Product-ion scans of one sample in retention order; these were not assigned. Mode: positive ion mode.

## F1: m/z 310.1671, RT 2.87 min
> 50 %: m/z 244.166 / 147.113
15–50 %: m/z 120.081 / 217.134 / 130.086 / 129.102 / 104.053 / 84.082 / 226.155 / 300.171 / 245.169
4–15 %: m/z 245.129 / 218.137 / 181.097 / 209.129 / 121.084 / 148.117 / 227.140

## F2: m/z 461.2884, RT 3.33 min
> 50 %: m/z 263.141 / 360.193
15–50 %: m/z 169.135 / 264.144 / 361.196 / 197.129
4–15 %: m/z 110.072 / 223.157 / 126.056 / 98.061 / 217.134 / 120.082 / 362.199 / 251.151 / 215.140 / 195.113 / 157.098 / 167.120

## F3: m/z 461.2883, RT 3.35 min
> 50 %: m/z 263.140 / 360.193
15–50 %: m/z 169.134 / 264.143 / 361.195 / 197.129
4–15 %: m/z 126.056 / 98.061 / 110.072 / 223.156 / 195.113 / 251.151 / 157.099 / 170.138 / 217.134 / 183.150 / 185.093
≤ 4 %: m/z 166.086

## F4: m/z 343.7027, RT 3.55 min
> 50 %: m/z 169.108 / 214.130 / 186.136 / 197.103
15–50 %: m/z 112.087 / 155.082 / 127.087 / 229.154 / 217.134 / 157.109 / 120.081 / 311.184
4–15 %: m/z 154.097 / 140.082 / 113.071 / 152.082 / 215.133 / 274.154

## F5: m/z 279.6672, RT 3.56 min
> 50 %: m/z 120.081
15–50 %: m/z 171.149 / 182.118 / 103.055
4–15 %: m/z 121.083 / 199.145 / 180.103 / 263.141 / 169.135 / 126.055 / 131.048 / 172.153 / 197.133
≤ 4 %: m/z 100.076 / 136.049 / 98.062 / 117.103 / 198.132

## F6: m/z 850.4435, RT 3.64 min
> 50 %: m/z 850.444 / 257.128 / 360.191 / 621.339
15–50 %: m/z 230.114 / 229.135 / 411.203 / 593.344 / 201.139 / 263.140 / 326.206 / 349.223 / 245.124 / 377.217 / 622.338 / 258.132 / 244.130
4–15 %: m/z 217.132

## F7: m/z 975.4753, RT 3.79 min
> 50 %: m/z 975.477 / 650.277 / 326.208
15–50 %: m/z 860.413 / 509.199 / 622.282 / 651.278 / 600.348 / 211.143 / 275.149 / 134.070 / 229.156 / 861.409
4–15 %: m/z 374.180 / 485.286 / 601.351 / 206.093 / 247.155

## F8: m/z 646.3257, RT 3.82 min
> 50 %: m/z 229.155
15–50 %: m/z 217.133 / 389.180 / 270.108 / 230.157
4–15 %: m/z 263.138 / 417.177 / 183.148 / 360.190 / 224.101 / 218.136 / 390.183 / 245.130 / 371.171 / 242.112 / 211.144 / 155.081 / 418.180

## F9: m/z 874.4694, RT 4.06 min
> 50 %: m/z 549.269 / 874.468 / 408.189
15–50 %: m/z 600.353 / 521.272 / 211.146 / 759.406 / 275.151 / 326.208 / 247.157 / 550.271 / 485.289 / 134.073 / 601.354 / 402.215
4–15 %: m/z 760.407 / 409.191 / 183.150

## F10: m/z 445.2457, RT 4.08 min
> 50 %: m/z 136.077 / 229.156
15–50 %: m/z 217.134 / 245.129 / 155.082 / 235.145 / 286.177 / 383.228 / 399.202
4–15 %: m/z 127.086 / 230.160 / 137.079 / 120.081 / 263.140 / 218.138 / 183.150 / 302.152 / 236.149

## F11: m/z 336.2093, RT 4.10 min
> 50 %: m/z 120.081
15–50 %: m/z 171.149 / 199.144 / 217.133 / 98.061 / 126.054
4–15 %: m/z 195.113 / 167.117 / 103.054 / 121.085 / 86.097 / 182.118 / 169.133 / 132.102 / 245.129 / 263.139 / 279.168 / 294.176

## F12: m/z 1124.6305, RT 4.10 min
> 50 %: m/z 1124.633 / 926.495 / 583.320 / 781.458 / 827.425
15–50 %: m/z 927.496 / 455.264 / 828.430 / 880.525 / 342.181 / 229.155 / 584.321 / 782.459 / 752.469 / 881.535 / 928.497 / 360.193 / 829.436

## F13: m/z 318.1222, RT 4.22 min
> 50 %: m/z 300.112
15–50 %: m/z 301.115
4–15 %: m/z 318.122 / 110.071 / 204.053 / 129.102 / 282.109 / 273.139
≤ 4 %: m/z 285.087 / 169.134 / 302.121 / 288.051 / 130.042 / 257.095 / 256.101 / 276.114 / 166.090 / 170.100

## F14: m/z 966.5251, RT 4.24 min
> 50 %: m/z 360.191
15–50 %: m/z 361.193 / 508.274
4–15 %: m/z 263.139 / 409.206 / 607.345 / 381.216 / 362.200 / 480.280
≤ 4 %: m/z 326.205 / 244.129 / 509.280 / 459.261 / 229.154 / 608.345 / 197.127 / 284.124 / 169.135

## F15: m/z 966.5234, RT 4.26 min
> 50 %: m/z 360.191
15–50 %: m/z 508.273 / 361.193
4–15 %: m/z 409.205 / 263.138 / 229.154 / 607.339 / 459.262 / 211.145 / 509.280 / 244.127 / 326.204 / 381.215 / 213.122 / 197.131 / 480.278
≤ 4 %: m/z 608.335 / 362.203

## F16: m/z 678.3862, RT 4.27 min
> 50 %: m/z 229.155 / 353.196 / 212.117 / 183.149 / 211.144
15–50 %: m/z 325.200 / 217.133 / 678.391 / 326.204 / 325.140 / 376.220 / 302.148 / 155.083 / 421.221 / 185.106 / 353.137 / 563.333 / 354.200

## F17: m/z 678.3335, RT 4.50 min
> 50 %: m/z 325.140 / 211.144 / 183.149
15–50 %: m/z 353.135 / 326.207 / 326.142
4–15 %: m/z 258.062 / 229.154 / 450.188 / 354.137 / 212.147 / 240.052 / 563.268 / 184.152 / 116.071 / 327.211
≤ 4 %: m/z 244.132 / 259.062

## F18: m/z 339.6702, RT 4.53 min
> 50 %: m/z 167.061 / 325.139 / 185.071 / 258.060
15–50 %: m/z 213.064 / 240.051 / 296.101 / 195.056 / 116.070 / 326.144 / 257.076 / 230.067
4–15 %: m/z 110.070 / 231.126 / 212.079 / 181.077 / 189.082 / 259.063

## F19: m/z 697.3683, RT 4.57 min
> 50 %: m/z 360.190
15–50 %: m/z 263.138 / 361.194 / 229.154 / 211.126 / 326.209 / 338.184
4–15 %: m/z 310.187 / 183.153 / 264.137 / 120.080 / 116.071 / 227.103 / 217.130 / 215.141 / 339.187 / 362.198 / 230.110

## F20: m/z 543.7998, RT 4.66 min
> 50 %: m/z 116.070 / 183.150 / 213.089 / 229.155 / 261.130 / 136.077
15–50 %: m/z 233.139 / 255.109 / 227.116 / 337.218 / 245.125 / 217.132 / 120.058 / 129.101 / 475.212 / 365.213 / 120.080 / 473.281

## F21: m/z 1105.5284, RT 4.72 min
> 50 %: m/z 1105.528
4–15 %: m/z 1085.543 / 1084.554
≤ 4 %: m/z 473.277 / 326.205 / 648.316 / 327.208 / 365.219 / 331.128 / 428.217 / 627.199 / 622.012 / 840.424 / 610.338 / 213.121 / 344.190 / 731.275 / 785.414

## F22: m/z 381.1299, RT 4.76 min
> 50 %: m/z 381.130
15–50 %: m/z 192.137 / 110.070
4–15 %: m/z 280.147 / 185.067 / 120.083 / 128.065 / 169.077 / 167.059 / 295.120 / 129.103 / 281.150 / 331.211 / 220.145 / 291.143 / 251.137 / 97.080 / 114.060

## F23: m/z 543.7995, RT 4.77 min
> 50 %: m/z 229.154 / 116.071 / 233.139
15–50 %: m/z 261.132 / 353.229 / 386.180 / 183.152 / 358.188 / 120.057 / 252.079
4–15 %: m/z 217.132 / 255.114 / 375.144 / 337.164 / 129.104 / 420.171 / 533.247 / 312.155

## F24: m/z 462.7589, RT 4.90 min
> 50 %: m/z 110.072
15–50 %: m/z 197.102 / 225.097 / 266.210 / 325.161 / 266.121 / 426.208 / 144.065 / 370.183 / 272.124 / 255.099 / 256.225 / 129.100 / 391.171 / 109.100 / 166.058 / 271.140
4–15 %: m/z 221.104

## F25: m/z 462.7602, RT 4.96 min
> 50 %: m/z 110.071
15–50 %: m/z 225.099 / 255.098 / 266.211 / 84.048 / 266.125 / 370.180 / 271.139 / 150.063 / 197.101 / 221.109 / 129.103 / 179.091 / 144.065 / 183.172 / 155.090 / 312.176 / 226.098

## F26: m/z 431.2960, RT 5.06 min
> 50 %: m/z 431.297
4–15 %: m/z 110.071 / 237.108 / 397.190 / 84.081 / 129.105 / 169.098 / 157.107 / 181.101 / 271.099 / 236.138 / 280.147 / 251.117 / 254.078 / 109.066 / 393.230 / 116.072 / 360.164

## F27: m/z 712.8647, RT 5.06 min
> 50 %: m/z 283.147 / 285.161 / 311.139
15–50 %: m/z 360.189 / 313.154 / 442.196 / 183.148 / 211.144 / 386.161 / 440.180 / 358.166 / 314.164 / 130.063 / 326.202 / 359.163
4–15 %: m/z 167.084 / 229.154 / 215.139

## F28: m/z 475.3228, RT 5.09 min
> 50 %: m/z 475.323
15–50 %: m/z 105.034 / 335.149
4–15 %: m/z 231.121 / 280.149 / 129.103 / 267.087 / 268.075 / 166.087 / 116.071 / 120.076 / 212.079 / 156.078 / 250.056 / 169.075 / 197.106 / 183.146 / 441.221

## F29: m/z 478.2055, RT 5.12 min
> 50 %: m/z 335.149 / 105.034
15–50 %: m/z 478.206 / 231.124 / 268.073 / 212.124 / 475.327 / 116.068 / 199.087 / 166.085 / 250.065 / 232.121 / 336.146 / 254.212 / 169.098 / 269.069 / 146.034 / 238.078

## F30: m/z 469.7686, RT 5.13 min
> 50 %: m/z 110.071 / 280.226 / 144.066 / 225.097
15–50 %: m/z 272.123 / 255.096 / 197.103 / 353.156 / 325.161 / 370.180 / 271.141 / 337.245 / 266.123 / 391.171 / 335.146 / 307.151 / 270.240 / 101.070

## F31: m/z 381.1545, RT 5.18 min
> 50 %: m/z 105.034
15–50 %: m/z 231.122 / 381.157
4–15 %: m/z 214.097 / 186.099 / 313.204 / 188.103 / 106.037 / 146.033 / 107.088 / 110.070 / 309.137 / 129.106 / 77.043 / 213.105 / 95.063 / 378.409 / 118.042

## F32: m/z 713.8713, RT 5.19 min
> 50 %: m/z 285.162
15–50 %: m/z 313.158 / 286.164 / 360.194 / 442.201 / 263.138 / 159.093 / 229.154 / 230.160 / 130.066 / 172.077 / 129.102
4–15 %: m/z 230.110 / 186.120 / 243.130 / 213.095 / 494.222 / 315.152

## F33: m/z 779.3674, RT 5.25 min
> 50 %: m/z 308.137 / 280.144
15–50 %: m/z 309.142 / 472.237 / 226.118
4–15 %: m/z 355.159 / 281.147 / 473.243 / 455.219 / 310.147 / 356.167 / 230.115 / 110.069 / 118.088
≤ 4 %: m/z 198.125 / 390.176 / 454.235 / 157.060

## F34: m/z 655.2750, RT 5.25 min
> 50 %: m/z 655.273
15–50 %: m/z 263.141 / 360.189
4–15 %: m/z 229.154 / 595.268 / 126.053 / 166.059 / 281.148 / 369.664 / 217.111 / 449.127 / 116.071 / 308.141 / 266.128 / 156.080 / 247.146 / 216.979 / 352.285

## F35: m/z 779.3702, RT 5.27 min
> 50 %: m/z 308.139 / 280.144
15–50 %: m/z 309.140 / 281.146
4–15 %: m/z 472.239 / 226.117 / 355.165 / 360.200 / 237.093 / 120.085 / 185.095 / 229.156 / 183.149 / 455.206 / 375.185 / 779.359 / 230.112 / 372.191

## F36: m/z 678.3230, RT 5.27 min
> 50 %: m/z 325.129 / 183.149 / 353.122
15–50 %: m/z 211.144 / 258.051 / 326.206 / 240.041 / 326.135 / 451.177 / 450.181
4–15 %: m/z 354.124 / 116.072 / 129.101 / 184.151 / 215.138 / 323.147 / 197.127 / 229.157

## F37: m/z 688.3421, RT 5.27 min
> 50 %: m/z 335.149
15–50 %: m/z 363.143 / 183.147 / 211.144 / 326.205 / 336.153 / 229.153 / 116.072 / 244.128 / 268.070 / 86.102 / 110.069
4–15 %: m/z 602.008 / 360.183 / 226.122 / 364.144 / 229.119 / 460.198

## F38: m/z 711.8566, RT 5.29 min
> 50 %: m/z 281.132
15–50 %: m/z 309.126
4–15 %: m/z 438.168 / 282.133 / 159.093 / 213.069 / 214.053 / 310.129 / 130.065 / 283.130 / 225.068 / 439.174
≤ 4 %: m/z 196.043 / 129.102 / 311.121 / 357.223 / 253.165 / 331.125

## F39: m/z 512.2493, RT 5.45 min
> 50 %: m/z 280.144
15–50 %: m/z 308.138 / 212.083 / 281.147 / 309.141
4–15 %: m/z 195.055 / 213.064 / 262.135 / 282.150 / 129.100
≤ 4 %: m/z 110.070 / 357.111 / 84.080 / 407.211 / 185.070 / 350.210 / 501.878 / 263.145

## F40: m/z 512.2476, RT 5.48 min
> 50 %: m/z 280.144 / 308.139
15–50 %: m/z 281.148 / 213.073 / 283.140 / 84.046 / 229.146 / 319.050
4–15 %: m/z 96.046 / 149.027 / 212.082 / 314.134 / 191.087 / 363.108 / 363.213 / 129.149 / 185.077 / 250.904

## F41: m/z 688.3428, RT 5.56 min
> 50 %: m/z 335.149 / 183.149 / 211.144 / 363.144
15–50 %: m/z 268.071 / 326.205 / 336.151 / 460.195 / 364.146 / 116.070
4–15 %: m/z 250.060 / 184.152 / 461.201 / 327.211 / 212.147 / 251.065 / 229.156 / 269.070

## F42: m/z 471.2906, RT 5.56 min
> 50 %: m/z 471.290
4–15 %: m/z 116.074 / 229.158 / 110.069 / 354.079 / 129.105 / 203.054 / 230.213 / 278.231 / 384.240 / 405.756 / 144.085 / 193.136 / 346.101 / 379.303 / 103.052 / 155.011 / 232.056

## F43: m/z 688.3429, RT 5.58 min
> 50 %: m/z 335.149 / 183.149 / 211.144
15–50 %: m/z 363.144 / 268.070 / 336.150 / 326.205 / 116.070 / 460.199 / 250.062
4–15 %: m/z 212.147 / 364.151 / 229.155 / 269.073 / 461.198 / 184.152 / 236.113 / 335.208

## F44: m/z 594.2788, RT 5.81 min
> 50 %: m/z 299.256
15–50 %: m/z 300.262
4–15 %: m/z 234.974 / 291.002 / 155.009 / 309.014 / 173.021 / 327.021 / 301.265 / 98.985 / 594.275 / 268.260 / 137.134 / 515.218
≤ 4 %: m/z 216.972 / 111.122 / 308.134 / 229.153

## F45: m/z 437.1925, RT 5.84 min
> 50 %: m/z 437.191
15–50 %: m/z 303.119
4–15 %: m/z 249.141 / 244.159 / 326.212 / 339.107 / 259.095 / 86.097 / 332.124 / 328.179 / 314.141 / 347.104 / 158.989 / 368.091 / 261.148 / 210.123 / 352.674 / 318.156

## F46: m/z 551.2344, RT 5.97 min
> 50 %: m/z 299.257
15–50 %: m/z 300.260 / 234.975 / 155.011
4–15 %: m/z 98.983 / 309.010 / 216.960 / 84.049 / 291.007 / 300.307 / 140.072 / 437.196 / 255.154 / 296.174 / 139.097 / 229.145 / 255.122 / 393.967

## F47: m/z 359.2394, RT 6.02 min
> 50 %: m/z 359.237
15–50 %: m/z 167.061 / 133.067
4–15 %: m/z 185.070 / 195.054 / 357.258 / 315.143 / 171.117 / 134.066 / 314.118 / 311.086 / 144.092 / 206.995 / 212.163 / 103.052 / 102.086 / 168.038 / 186.004

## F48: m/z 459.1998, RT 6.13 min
> 50 %: m/z 266.127 / 267.132
15–50 %: m/z 195.050 / 185.072
4–15 %: m/z 294.117 / 419.211 / 314.129 / 249.130 / 167.060 / 213.066 / 186.071 / 214.066 / 156.108 / 248.114 / 138.060 / 227.072 / 409.158 / 257.206

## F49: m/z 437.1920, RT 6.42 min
> 50 %: m/z 437.194
15–50 %: m/z 107.084
4–15 %: m/z 326.203 / 84.869 / 170.990 / 171.099 / 123.122 / 144.068 / 198.995 / 397.407 / 105.066 / 135.081 / 332.177 / 346.179 / 157.063 / 195.091 / 220.167 / 435.192

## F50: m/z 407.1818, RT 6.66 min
> 50 %: m/z 407.182
4–15 %: m/z 132.082 / 118.945 / 321.216 / 361.283 / 110.073 / 357.659 / 174.090 / 108.080 / 133.070 / 319.220 / 276.087 / 109.062 / 190.996 / 209.115 / 391.100 / 229.059 / 349.095

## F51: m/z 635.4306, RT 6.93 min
> 50 %: m/z 635.429
15–50 %: m/z 365.128
4–15 %: m/z 367.138 / 366.137 / 181.141 / 131.060 / 137.025 / 633.442 / 110.073 / 233.139 / 231.104 / 272.925 / 193.189 / 326.945 / 270.194 / 271.178 / 326.208 / 427.221

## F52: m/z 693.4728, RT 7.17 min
> 50 %: m/z 693.471
15–50 %: m/z 549.483 / 550.486
4–15 %: m/z 552.486 / 239.239 / 523.481 / 123.118 / 301.136 / 237.219 / 211.203 / 281.264 / 551.495 / 238.229 / 95.092
≤ 4 %: m/z 442.353 / 177.115 / 592.943 / 135.113

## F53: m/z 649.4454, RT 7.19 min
> 50 %: m/z 649.447
≤ 4 %: m/z 346.268 / 319.228 / 164.924 / 165.084 / 647.755 / 371.217 / 307.215 / 301.133 / 357.205 / 90.063 / 155.081 / 227.162 / 642.413 / 137.133 / 323.240 / 348.227 / 377.138

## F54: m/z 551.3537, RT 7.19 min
> 50 %: m/z 551.353
4–15 %: m/z 425.199 / 326.213 / 323.250 / 543.951 / 130.091 / 215.089 / 297.245 / 142.064 / 207.115 / 277.241 / 325.227
≤ 4 %: m/z 120.082 / 279.280 / 278.938 / 466.285 / 135.112 / 387.989

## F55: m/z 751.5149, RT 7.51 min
> 50 %: m/z 751.513
4–15 %: m/z 327.230 / 133.086 / 283.264 / 272.004 / 437.191 / 321.242 / 472.180
≤ 4 %: m/z 165.093 / 311.259 / 230.108 / 284.255 / 671.472 / 485.130 / 492.081 / 749.491 / 191.076 / 241.149

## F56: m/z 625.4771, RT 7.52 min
> 50 %: m/z 622.028 / 623.030
4–15 %: m/z 327.229 / 540.005 / 477.989 / 541.009 / 558.016 / 393.969
≤ 4 %: m/z 455.986 / 475.993 / 331.951 / 351.958 / 413.977 / 328.231 / 415.969

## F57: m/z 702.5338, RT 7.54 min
> 50 %: m/z 133.087 / 177.110 / 89.059
15–50 %: m/z 503.303 / 504.308 / 313.275 / 283.270 / 178.114 / 321.237 / 221.139 / 397.234 / 413.270 / 200.129 / 131.071 / 90.061 / 309.188
4–15 %: m/z 357.224 / 644.004

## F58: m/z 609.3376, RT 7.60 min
> 50 %: m/z 609.336
15–50 %: m/z 293.206 / 327.227 / 328.232
4–15 %: m/z 329.226 / 339.252 / 97.046 / 291.229 / 126.943 / 293.176 / 295.209 / 281.123 / 357.923 / 125.131 / 296.189 / 309.230 / 436.964 / 177.129

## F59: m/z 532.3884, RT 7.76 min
> 50 %: m/z 532.392
15–50 %: m/z 79.072 / 247.196 / 170.050 / 200.107 / 190.131 / 222.101 / 461.277 / 181.103 / 117.090 / 155.089 / 229.195 / 195.141 / 99.079 / 132.102 / 184.973 / 261.222 / 381.032

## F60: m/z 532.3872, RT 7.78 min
> 50 %: m/z 532.383 / 87.047
15–50 %: m/z 247.205 / 293.243 / 239.113 / 155.076 / 116.082 / 185.100 / 115.074 / 165.069 / 261.026 / 108.082 / 216.140 / 345.214 / 165.096 / 261.167 / 229.153 / 175.132

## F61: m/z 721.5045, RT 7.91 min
> 50 %: m/z 721.502
4–15 %: m/z 549.489 / 577.507 / 184.072 / 550.486 / 578.518
≤ 4 %: m/z 313.280 / 486.265 / 109.124 / 445.377 / 579.535 / 233.231 / 240.232 / 654.328 / 389.235 / 140.069 / 326.208 / 273.175

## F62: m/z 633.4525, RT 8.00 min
> 50 %: m/z 633.453
4–15 %: m/z 327.232
≤ 4 %: m/z 351.251 / 305.246 / 353.263 / 109.099 / 133.082 / 419.879 / 341.241 / 360.896 / 387.257 / 425.268 / 312.224 / 205.086 / 354.275 / 356.221 / 328.161 / 345.148

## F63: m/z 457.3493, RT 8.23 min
> 50 %: m/z 457.349
4–15 %: m/z 193.012 / 396.975 / 199.137 / 201.196 / 189.135 / 168.982 / 107.966 / 274.145 / 155.012 / 238.124 / 361.338 / 395.306 / 204.105 / 245.110 / 328.251 / 340.166 / 178.117

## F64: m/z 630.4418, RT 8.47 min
> 50 %: m/z 389.245 / 327.227 / 447.285 / 351.247 / 175.133 / 448.304 / 503.310 / 251.093 / 301.137 / 622.413
15–50 %: m/z 108.085 / 345.247 / 343.220 / 85.104 / 122.101 / 284.263 / 168.058 / 563.374

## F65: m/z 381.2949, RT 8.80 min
> 50 %: m/z 214.255 / 109.101 / 177.166 / 97.103 / 267.097 / 381.290 / 156.140 / 95.083 / 212.239 / 102.070
15–50 %: m/z 111.122 / 133.100 / 175.111 / 125.088 / 189.091 / 261.187 / 276.090 / 303.310

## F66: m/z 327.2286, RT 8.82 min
> 50 %: m/z 327.226
15–50 %: m/z 325.251
4–15 %: m/z 153.063 / 107.058 / 118.084 / 157.103 / 158.083 / 109.103 / 202.878 / 270.197 / 143.092 / 91.050 / 173.018 / 219.181 / 137.135 / 201.871 / 97.062 / 169.103

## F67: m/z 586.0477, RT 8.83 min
> 50 %: m/z 558.019
15–50 %: m/z 586.048 / 475.988 / 301.144 / 559.020 / 495.992 / 583.537 / 413.969 / 391.977 / 413.976
4–15 %: m/z 190.908 / 584.547 / 455.981 / 584.397 / 476.985 / 187.071 / 280.154 / 558.126

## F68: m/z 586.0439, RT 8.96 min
> 50 %: m/z 558.016
15–50 %: m/z 586.047 / 475.986 / 332.943
4–15 %: m/z 110.073 / 559.019 / 351.964 / 248.984 / 560.018 / 305.110 / 192.060 / 300.152 / 301.149 / 133.103 / 212.149 / 325.025 / 295.138 / 312.944

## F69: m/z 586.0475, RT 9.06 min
> 50 %: m/z 558.016 / 586.042
15–50 %: m/z 559.023 / 475.992 / 455.979 / 351.962 / 393.971
4–15 %: m/z 291.010 / 221.074 / 560.033 / 133.084 / 433.977 / 435.831 / 118.078 / 323.207 / 424.277 / 291.920 / 125.095

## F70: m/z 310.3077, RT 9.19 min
> 50 %: m/z 310.309
4–15 %: m/z 167.041 / 109.099 / 107.049 / 171.086 / 165.087 / 116.107 / 216.022 / 308.201 / 202.077 / 134.021 / 233.151 / 269.149 / 125.068 / 101.094 / 234.132 / 154.132 / 194.093

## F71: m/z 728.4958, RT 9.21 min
> 50 %: m/z 728.491 / 195.003 / 537.485
15–50 %: m/z 589.510 / 447.294 / 95.088 / 590.512 / 726.487 / 195.155 / 233.179 / 563.370 / 487.320 / 505.339 / 117.089 / 164.007 / 175.133
4–15 %: m/z 157.121 / 115.076

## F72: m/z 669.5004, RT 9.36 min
> 50 %: m/z 622.029
15–50 %: m/z 280.159 / 623.022 / 477.980 / 413.985 / 174.026 / 624.100 / 540.019 / 284.153
4–15 %: m/z 623.457 / 366.139 / 568.419 / 329.202 / 126.086 / 230.967 / 235.145 / 365.142 / 553.533

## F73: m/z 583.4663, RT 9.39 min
> 50 %: m/z 558.014
15–50 %: m/z 236.126 / 208.124 / 371.968
4–15 %: m/z 167.998 / 581.349 / 455.980 / 190.128 / 238.106 / 475.995 / 254.141 / 185.896 / 206.118 / 228.049 / 206.978 / 400.110 / 565.489 / 252.127

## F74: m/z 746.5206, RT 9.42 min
> 50 %: m/z 117.090 / 313.202
15–50 %: m/z 233.177 / 195.002 / 331.208 / 505.338 / 389.250 / 233.141 / 447.292 / 563.368 / 186.124 / 115.076 / 175.131 / 184.075 / 737.496 / 575.494 / 746.510 / 314.193

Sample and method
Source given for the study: environmental samples
Acquired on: maXis
Preparation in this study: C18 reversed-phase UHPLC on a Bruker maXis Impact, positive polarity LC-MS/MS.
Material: bacterial isolate
Setting: cave
Data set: Cave Bacteria Metabolic Profiling
